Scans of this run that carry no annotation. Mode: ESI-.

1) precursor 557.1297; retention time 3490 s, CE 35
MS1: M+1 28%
* 349.077 -> 1
* 350.241 -> 1
* 469.257 -> 1
* 472.188 -> 4
* 473.164 -> 2
* 513.324 -> 16
* 514.163 -> 100
* 515.191 -> 71
* 536.276 -> 4
* 541.319 -> 1

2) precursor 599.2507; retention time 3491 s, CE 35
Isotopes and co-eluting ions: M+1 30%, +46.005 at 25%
* 509.376 -> 9
* 527.168 -> 11
* 537.302 -> 3
* 555.295 -> 100
* 563.138 -> 1
* 581.264 -> 26

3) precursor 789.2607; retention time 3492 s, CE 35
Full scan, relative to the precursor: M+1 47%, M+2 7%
* 269.006 -> 9
* 587.148 -> 100
* 588.239 -> 5
* 589.253 -> 5
* 605.189 -> 40
* 728.134 -> 2
* 729.181 -> 2
* 746.244 -> 3
* 747.266 -> 5
* 771.210 -> 2

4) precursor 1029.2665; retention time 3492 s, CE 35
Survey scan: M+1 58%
* 291.193 -> 1
* 326.283 -> 2
* 570.647 -> 1
* 854.590 -> 1
* 944.275 -> 2
* 961.071 -> 2
* 986.085 -> 100
* 986.802 -> 2
* 1012.385 -> 2

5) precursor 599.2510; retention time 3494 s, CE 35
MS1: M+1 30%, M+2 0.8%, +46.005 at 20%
* 509.281 -> 8
* 527.283 -> 11
* 537.341 -> 3
* 555.289 -> 100
* 581.261 -> 24

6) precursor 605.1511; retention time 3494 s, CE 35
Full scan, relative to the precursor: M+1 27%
* 269.059 -> 100
* 311.193 -> 5
* 443.169 -> 6
* 455.093 -> 4
* 473.188 -> 30
* 545.256 -> 39
* 559.216 -> 1
* 560.987 -> 1
* 563.296 -> 75
* 587.128 -> 2

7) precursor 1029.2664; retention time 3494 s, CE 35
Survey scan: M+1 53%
* 291.247 -> 2
* 292.347 -> 2
* 818.398 -> 2
* 822.009 -> 3
* 939.372 -> 1
* 942.773 -> 2
* 944.438 -> 1
* 986.075 -> 100
* 1007.541 -> 1
* 1012.177 -> 3

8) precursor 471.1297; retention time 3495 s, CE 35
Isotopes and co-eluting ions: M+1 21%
* 145.023 -> 9
* 163.050 -> 49
* 187.033 -> 2
* 289.111 -> 3
* 307.107 -> 100
* 325.164 -> 18
* 349.216 -> 2
* 350.196 -> 2
* 427.139 -> 31
* 441.395 -> 2

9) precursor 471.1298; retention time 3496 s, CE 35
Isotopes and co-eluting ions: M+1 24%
* 144.982 -> 9
* 163.033 -> 51
* 289.047 -> 3
* 307.075 -> 100
* 325.146 -> 32
* 349.318 -> 1
* 350.221 -> 2
* 369.232 -> 1
* 427.135 -> 36
* 453.118 -> 2

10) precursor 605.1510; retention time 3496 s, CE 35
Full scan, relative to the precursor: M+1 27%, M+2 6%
* 269.038 -> 100
* 311.180 -> 4
* 443.123 -> 5
* 455.163 -> 2
* 473.206 -> 28
* 545.114 -> 41
* 560.256 -> 1
* 561.474 -> 1
* 563.155 -> 80
* 586.521 -> 1

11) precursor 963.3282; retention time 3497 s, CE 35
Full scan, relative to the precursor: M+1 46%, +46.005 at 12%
* 389.274 -> 4
* 415.365 -> 2
* 595.365 -> 2
* 713.333 -> 2
* 739.278 -> 5
* 757.331 -> 100
* 771.251 -> 5
* 809.284 -> 8
* 829.242 -> 9
* 919.290 -> 20

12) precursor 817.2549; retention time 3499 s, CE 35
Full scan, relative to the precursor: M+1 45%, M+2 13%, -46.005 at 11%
* 284.181 -> 34
* 299.132 -> 87
* 545.218 -> 62
* 587.343 -> 23
* 603.231 -> 100
* 617.017 -> 55
* 635.103 -> 48
* 641.576 -> 37
* 773.105 -> 95
* 785.228 -> 29

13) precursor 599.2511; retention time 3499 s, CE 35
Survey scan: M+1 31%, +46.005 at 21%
* 510.374 -> 8
* 527.264 -> 2
* 528.304 -> 13
* 538.352 -> 4
* 555.331 -> 5
* 556.327 -> 100
* 581.650 -> 3
* 582.307 -> 22

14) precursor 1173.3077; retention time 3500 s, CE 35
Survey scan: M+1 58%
* 469.330 -> 1
* 1087.826 -> 1
* 1112.217 -> 3
* 1129.564 -> 11
* 1130.272 -> 100

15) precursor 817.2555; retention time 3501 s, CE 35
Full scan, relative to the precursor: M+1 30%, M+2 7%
* 283.991 -> 43
* 299.038 -> 56
* 474.581 -> 28
* 545.263 -> 58
* 603.313 -> 76
* 605.315 -> 29
* 617.174 -> 100
* 619.212 -> 28
* 635.256 -> 36
* 772.920 -> 73

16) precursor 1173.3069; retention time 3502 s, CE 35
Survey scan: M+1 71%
* 985.187 -> 1
* 1111.229 -> 2
* 1129.256 -> 100

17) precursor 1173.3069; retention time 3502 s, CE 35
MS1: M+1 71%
* 1016.259 -> 1
* 1130.201 -> 100

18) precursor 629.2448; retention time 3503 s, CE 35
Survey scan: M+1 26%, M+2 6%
* 285.153 -> 1
* 466.487 -> 3
* 553.242 -> 2
* 567.236 -> 1
* 585.320 -> 100
* 593.270 -> 1
* 607.570 -> 1
* 611.316 -> 5

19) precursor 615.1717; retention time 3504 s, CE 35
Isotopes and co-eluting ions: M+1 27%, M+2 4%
* 307.187 -> 12
* 325.222 -> 7
* 349.249 -> 5
* 427.233 -> 26
* 451.200 -> 10
* 469.174 -> 45
* 471.193 -> 100
* 509.214 -> 8
* 513.086 -> 16
* 553.202 -> 9

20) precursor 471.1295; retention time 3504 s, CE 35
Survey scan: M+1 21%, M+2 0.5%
* 144.974 -> 6
* 146.067 -> 3
* 162.984 -> 78
* 164.139 -> 20
* 307.126 -> 100
* 308.164 -> 64
* 325.103 -> 55
* 326.192 -> 40
* 427.145 -> 23
* 428.118 -> 28

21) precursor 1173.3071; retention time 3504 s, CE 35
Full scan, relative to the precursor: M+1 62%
* 1043.326 -> 1
* 1087.144 -> 3
* 1128.610 -> 11
* 1129.269 -> 100
* 1154.773 -> 1

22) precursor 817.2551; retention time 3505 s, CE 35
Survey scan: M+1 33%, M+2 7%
* 284.109 -> 20
* 546.119 -> 28
* 564.178 -> 14
* 641.318 -> 14
* 690.394 -> 17
* 755.104 -> 23
* 773.950 -> 100
* 774.628 -> 18
* 786.038 -> 15
* 795.896 -> 16

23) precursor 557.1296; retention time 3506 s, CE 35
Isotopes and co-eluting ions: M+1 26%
* 349.204 -> 2
* 471.243 -> 3
* 513.087 -> 100
* 535.070 -> 3

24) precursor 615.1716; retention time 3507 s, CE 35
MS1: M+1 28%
* 307.112 -> 14
* 325.148 -> 7
* 349.143 -> 6
* 427.205 -> 27
* 451.144 -> 11
* 469.142 -> 48
* 471.135 -> 100
* 509.261 -> 9
* 513.135 -> 23
* 553.144 -> 13

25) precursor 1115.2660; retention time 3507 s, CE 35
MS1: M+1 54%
* 659.214 -> 1
* 863.086 -> 3
* 965.051 -> 2
* 985.367 -> 1
* 1027.156 -> 100
* 1028.942 -> 3
* 1070.954 -> 24
* 1083.503 -> 1

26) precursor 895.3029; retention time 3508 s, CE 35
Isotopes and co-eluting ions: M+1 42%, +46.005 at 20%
* 269.148 -> 10
* 431.120 -> 1
* 545.218 -> 100
* 563.189 -> 47
* 709.058 -> 3
* 731.337 -> 3
* 775.361 -> 1

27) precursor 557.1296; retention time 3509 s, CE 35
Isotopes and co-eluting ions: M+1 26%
* 349.177 -> 2
* 471.187 -> 3
* 513.153 -> 100
* 535.145 -> 4

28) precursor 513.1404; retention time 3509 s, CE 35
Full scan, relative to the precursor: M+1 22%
* 145.004 -> 2
* 163.057 -> 55
* 306.020 -> 2
* 325.148 -> 6
* 338.125 -> 2
* 349.073 -> 100
* 367.249 -> 3
* 469.250 -> 49
* 470.297 -> 2
* 495.345 -> 2

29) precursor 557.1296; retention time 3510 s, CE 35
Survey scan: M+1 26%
* 349.057 -> 1
* 471.130 -> 2
* 513.186 -> 100
* 514.135 -> 22
* 535.364 -> 10

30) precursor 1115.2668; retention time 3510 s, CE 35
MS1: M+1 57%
* 677.230 -> 1
* 863.067 -> 2
* 965.238 -> 2
* 983.233 -> 2
* 985.262 -> 3
* 1026.703 -> 15
* 1027.313 -> 100
* 1069.827 -> 1
* 1070.971 -> 29
* 1096.685 -> 1

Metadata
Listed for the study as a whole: Petroselinum crispum, blank sample
MS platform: LTQ-FT (Thermo Fisher Scientific)
Run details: tissue: shoot; organism: Petroselinum crispum; cultivar: Paramount
Title: LC-MS analysis of parsley
Repository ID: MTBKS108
